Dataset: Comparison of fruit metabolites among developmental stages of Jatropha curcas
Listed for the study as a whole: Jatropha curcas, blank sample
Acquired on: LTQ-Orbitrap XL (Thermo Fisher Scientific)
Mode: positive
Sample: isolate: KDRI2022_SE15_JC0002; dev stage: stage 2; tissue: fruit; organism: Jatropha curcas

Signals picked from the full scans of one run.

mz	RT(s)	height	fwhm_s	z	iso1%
257.190	1803	1.6e5	11	1	19
374.290	1803	1.5e5	12	1	20
523.363	1803	1.4e5	9	1	34
512.318	1803	1.3e5	9	2	53
695.414	1803	1.2e5	11	-	-
465.321	1803	9.0e4	9	-	-
676.431	1803	8.2e4	7	2	78
1023.629	1803	7.6e4	9	1	61
193.159	1803	6.5e4	13	-	-
211.169	1804	3.3e5	11	1	16
158.003	1806	6.1e5	11	-	-
463.232	1806	3.6e5	11	1	28
235.186	1812	6.8e4	53	-	-
334.295	1818	3.1e5	9	1	19
132.004	1820	7.2e4	158	-	-
235.186	1825	7.7e4	10	-	-
171.149	1829	2.9e5	10	-	-
1091.266	1831	2.6e5	38	1	65
1023.460	1831	7.8e4	28	1	78
1278.314	1835	8.8e4	34	1	78
110.020	1835	6.9e4	45	-	-
396.274	1839	1.2e5	11	1	26
235.175	1839	7.0e4	68	-	-
104.107	1842	1.3e5	80	-	-
532.303	1842	1.2e5	11	1	28
486.687	1846	2.2e5	9	2	47
494.673	1846	1.1e5	9	2	33
956.402	1846	9.4e4	11	1	54
479.692	1846	8.4e4	11	2	51
478.698	1846	8.0e4	11	2	56
951.447	1846	6.9e4	9	1	58
415.197	1848	7.0e4	23	-	-
465.225	1850	7.3e4	13	1	20
158.003	1856	6.9e5	15	-	-
171.149	1856	3.1e5	36	-	-
575.252	1856	8.2e4	9	1	37
551.351	1859	1.1e5	407	-	-
481.243	1861	8.8e4	11	1	34
275.200	1861	8.8e4	17	1	18
474.261	1861	8.7e4	11	1	30
